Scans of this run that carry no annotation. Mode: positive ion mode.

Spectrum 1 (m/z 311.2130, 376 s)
81.0693 3
83.0835 3
93.0655 2
95.0833 3
105.0313 43
105.0679 3
107.0820 3
109.0977 4
119.0833 3
121.0965 2
122.9796 4
123.0770 3
131.0810 3
133.0987 4
139.1074 2
140.9901 6
145.0974 2
149.0556 100
151.1081 3
165.1237 4
181.1183 3
192.9942 2
215.0533 2
233.0639 3
275.1944 3
293.2019 25
294.2063 6
295.2171 3

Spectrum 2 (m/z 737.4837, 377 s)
149.0560 1
227.1201 1
282.2704 1
337.0966 2
337.2286 1
341.2598 1
353.1743 1
365.1227 2
367.1425 2
367.2337 1
391.2316 3
392.2337 2
407.1463 1
419.2216 1
421.2051 3
421.2501 1
422.2193 1
422.2494 1
423.1741 2
423.2235 3
554.2505 1
614.2793 2
674.2827 3
734.3113 5
734.3911 2
735.3708 3
735.4581 3
737.4832 100

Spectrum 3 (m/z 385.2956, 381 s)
70.0648 25
97.0983 3
105.0320 5
105.0674 5
109.0973 3
112.0732 100
113.0760 7
115.0820 6
116.0657 10
119.0474 4
121.0620 4
121.0970 2
129.0978 8
133.0970 3
149.0562 8
157.0918 3
158.0768 4
163.0741 2
175.1028 82
176.1074 6
229.0811 2
231.0560 2
245.0618 3
263.0734 2
325.2778 3
326.2653 3
367.2863 2
383.2661 2

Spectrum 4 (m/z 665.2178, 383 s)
337.0955 74
338.0981 15
351.1105 100
352.1136 20
353.1169 3
371.2015 3
663.4107 4

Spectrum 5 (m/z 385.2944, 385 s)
70.0652 18
71.0676 2
95.0860 2
105.0301 8
109.0981 3
112.0726 100
113.0739 11
115.0841 10
116.0679 13
121.0972 4
129.0988 11
130.0459 2
133.0957 2
147.0384 2
149.0545 6
157.0924 5
158.0778 4
163.0713 6
175.1024 76
176.1072 4
205.0785 2
215.0174 3
231.0509 2
245.0637 2
277.2074 5
326.2673 3
369.1818 2

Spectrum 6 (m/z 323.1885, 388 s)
109.0018 11
136.9958 100
137.9990 4
155.0063 13
211.0669 3

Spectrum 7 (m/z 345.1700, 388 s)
91.0525 3
95.0457 2
95.0845 4
105.0307 59
105.0679 2
106.0352 3
163.0699 51
163.1036 2
164.0728 10
176.9837 2
215.0387 8
233.0463 13
234.0486 3
245.0629 2
289.1082 42
290.1103 4
345.1699 100

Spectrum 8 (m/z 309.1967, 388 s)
95.0852 3
105.0313 6
107.0814 3
123.0396 3
125.0916 2
149.0568 4
151.1072 4
165.0859 100
166.0903 13
179.1010 14
179.1371 2
181.1135 2
193.1162 13
245.1826 4
263.1939 5
291.1863 5

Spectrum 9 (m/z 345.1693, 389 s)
77.0337 3
93.0638 4
105.0310 100
106.0347 7
109.0982 4
158.9786 3
163.0699 78
164.0735 12
215.0319 8
233.0478 16
240.2203 4
289.1100 45
345.1703 81

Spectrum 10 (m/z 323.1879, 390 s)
109.0020 11
136.9954 100
138.0000 2
155.0060 14
211.0687 3
215.0179 3

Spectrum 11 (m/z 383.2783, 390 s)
81.0691 5
83.0557 9
83.0842 4
84.0431 18
93.0692 7
101.0207 5
105.0330 6
109.0984 4
113.0693 7
121.0965 17
129.0624 14
130.0459 100
147.0719 17
149.0520 7
159.1124 5
163.1459 4
167.0058 10
175.1421 4
213.0093 6
219.2075 5
263.0690 4
381.2530 5

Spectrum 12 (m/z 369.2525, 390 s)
79.0528 5
81.0325 8
81.0689 5
84.0412 14
93.0677 6
95.0466 6
95.0831 6
107.0821 9
109.0617 7
109.0978 6
119.0819 7
129.0620 21
130.0461 100
133.0984 8
136.9959 21
147.0723 21
147.1127 10
151.1076 35
155.0058 8
156.9864 7
161.1294 6
175.1425 6
179.1354 4
213.0390 5
242.2419 11
249.2114 6
277.2071 17
369.2508 8

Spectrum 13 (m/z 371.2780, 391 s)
79.0525 6
81.0676 8
84.0429 27
93.0667 7
95.0485 4
95.0834 4
101.0658 6
105.0675 5
107.0820 6
109.0956 8
123.1190 6
129.0639 15
130.0452 100
131.0482 9
133.0975 8
138.9760 18
147.0711 20
147.1137 4
149.0544 9
151.1077 15
156.9843 30
175.1455 4
213.0461 11
242.2392 10
245.0628 5
249.2147 6
277.2064 11
369.2569 5

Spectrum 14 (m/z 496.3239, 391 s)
86.0942 4
104.1039 19
124.9953 6
125.0937 2
137.0915 2
184.0674 100
185.0702 5
197.1240 2
258.0989 2
261.1015 3
313.2631 6
478.3140 5
493.3033 3
494.2922 3
496.3226 23

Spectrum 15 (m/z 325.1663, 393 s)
95.0815 3
98.9809 39
107.0783 3
108.9979 3
110.9808 24
116.9890 3
119.0835 3
125.0550 4
131.0816 2
136.9959 13
137.0914 3
138.9748 57
156.9845 100
174.9926 3
197.0042 3
213.0471 10
215.0167 5
323.1688 4

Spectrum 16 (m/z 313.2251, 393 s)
105.0306 34
106.0319 2
125.0561 2
139.0701 2
149.0549 100
150.0580 7
313.2252 13

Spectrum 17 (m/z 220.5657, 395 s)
77.0367 19
95.0468 22
105.0307 92
106.0343 8
116.9971 5
150.9796 15
160.9856 13
165.9890 3
168.9898 10
178.9954 48
179.9973 4
183.9975 4
197.0052 79
198.0069 5
215.0161 100
216.0204 10
217.0246 3
219.0088 4

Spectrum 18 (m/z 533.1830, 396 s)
105.0301 100
106.0333 9
160.9862 2
163.0698 72
164.0730 8
178.9958 5
197.0051 9
215.0150 12
313.0845 2
341.0574 3
359.0676 6
362.1155 77
363.1179 9
364.1115 2
399.0980 10
400.1006 2
503.1211 97
504.1243 29
505.1263 6
521.1301 11
522.1359 4

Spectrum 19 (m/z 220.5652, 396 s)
77.0360 8
95.0458 21
105.0303 82
106.0325 9
116.9986 4
150.9796 17
160.9858 13
165.9896 4
168.9889 9
178.9958 37
183.9994 5
197.0046 69
215.0154 100
216.0165 11

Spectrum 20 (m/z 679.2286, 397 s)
335.1800 2
335.2060 3
337.0929 100
338.0966 20
339.0992 2
365.1231 59
366.1267 14

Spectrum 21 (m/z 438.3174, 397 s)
70.0633 6
79.0528 3
81.0680 9
93.0673 4
95.0827 12
107.0828 2
109.0983 8
113.0669 39
114.0519 9
115.0828 8
116.0662 3
121.0975 4
123.1126 6
133.0951 6
135.1124 4
137.1279 5
147.1134 3
149.1268 2
159.0709 100
160.0735 7
161.1276 4
163.1427 3
175.1418 4
245.2191 7
263.2273 17
264.2307 4
355.2711 3
421.2920 4

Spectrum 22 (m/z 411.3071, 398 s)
70.0642 23
81.0680 2
105.0309 6
109.0972 3
112.0721 100
113.0754 6
115.0826 7
116.0666 9
121.0966 3
129.0980 11
151.0917 3
157.0922 4
158.0764 4
163.0696 2
175.1016 81
176.1057 6
351.2887 2
352.2753 3

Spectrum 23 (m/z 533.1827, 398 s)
105.0300 100
106.0335 10
125.0913 5
133.0817 4
149.0545 8
157.0804 4
160.9874 4
163.0698 81
164.0738 10
178.9926 6
197.0047 5
213.1040 5
215.0161 13
227.1199 6
301.0952 4
313.0842 3
357.2152 4
359.0692 5
362.1147 85
363.1138 7
387.1850 3
399.0981 12
503.1208 87
504.1216 30
505.1238 5
521.1296 15
531.2307 3
531.3420 20

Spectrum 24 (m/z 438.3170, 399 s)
70.0628 6
81.0684 10
89.0578 8
95.0830 12
107.0811 5
109.0971 10
113.0669 37
114.0514 6
115.0824 12
123.1119 5
133.0958 6
137.1280 5
145.1171 5
147.1105 5
155.0650 43
156.0685 6
157.0788 6
159.0708 100
160.0746 6
161.1272 5
173.0744 6
217.0992 5
245.2184 5
263.2290 13
266.2746 31
267.2782 6
284.2862 5
421.2869 5

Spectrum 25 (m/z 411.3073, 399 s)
70.0633 13
95.0822 4
105.0291 4
109.0979 2
112.0723 100
113.0742 7
115.0832 5
116.0663 8
121.0975 4
129.0976 12
133.0959 3
135.1113 4
157.0943 2
158.0774 3
163.1058 2
175.1013 73
176.1033 7
215.0173 2
237.1184 5
351.2912 2
352.2716 3
411.3081 2

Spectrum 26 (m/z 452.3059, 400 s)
89.0573 19
101.0926 8
105.0299 5
107.0667 8
111.0404 14
113.0552 3
145.1173 24
146.1207 3
155.0650 100
156.0683 13
157.0797 27
158.0845 3
163.0709 3
163.1272 43
164.1311 4
173.0748 13
217.0997 18
218.1038 2
255.1500 13
261.1221 8
273.1594 4
295.0631 4
313.1506 3
317.1854 24
318.1868 5
331.1392 3
449.2346 5
450.2419 2

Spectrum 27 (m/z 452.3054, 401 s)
89.0567 21
101.0928 10
105.0307 12
107.0659 8
111.0403 16
113.0556 5
145.1172 29
149.0546 6
155.0648 100
156.0687 10
157.0808 37
163.0694 4
163.1267 39
164.1323 4
173.0739 15
181.0307 5
217.0986 17
237.1142 3
255.1495 13
261.1255 8
295.0619 11
311.0298 5
313.1496 3
317.1847 25
331.1355 7
389.2396 3
449.2353 4
449.2739 5

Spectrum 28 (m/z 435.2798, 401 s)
89.0566 17
101.0935 11
105.0319 4
109.0951 3
111.0401 17
127.0710 5
145.1178 16
146.1230 3
149.0553 6
149.1289 3
155.0649 100
156.0668 11
157.0801 15
159.0709 10
163.0688 3
163.1283 13
173.0741 13
217.0986 11
255.1467 4
261.1230 3
266.2762 10
295.0604 4
317.1854 6
355.2690 27
356.2737 4
432.2759 3
433.2365 4
433.2886 6

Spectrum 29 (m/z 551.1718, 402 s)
105.0301 11
149.0544 100
150.0577 9
193.0786 7

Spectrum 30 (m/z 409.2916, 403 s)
70.0639 4
83.0587 5
84.0421 20
95.0836 5
101.0681 5
107.0833 2
112.0712 16
123.1108 3
129.0614 19
130.0453 100
131.0480 5
132.0514 2
133.0968 3
147.0706 26
149.1271 3
175.1009 14
237.1166 3
263.2261 5

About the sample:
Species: Homo sapiens
Instrument: maXis
Preparation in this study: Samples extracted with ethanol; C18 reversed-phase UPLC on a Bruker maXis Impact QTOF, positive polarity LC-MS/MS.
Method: C18 RP-UPLC maXis Impact positive mode
Material: oral cavity swab
Clinical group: healthy late preterm infant
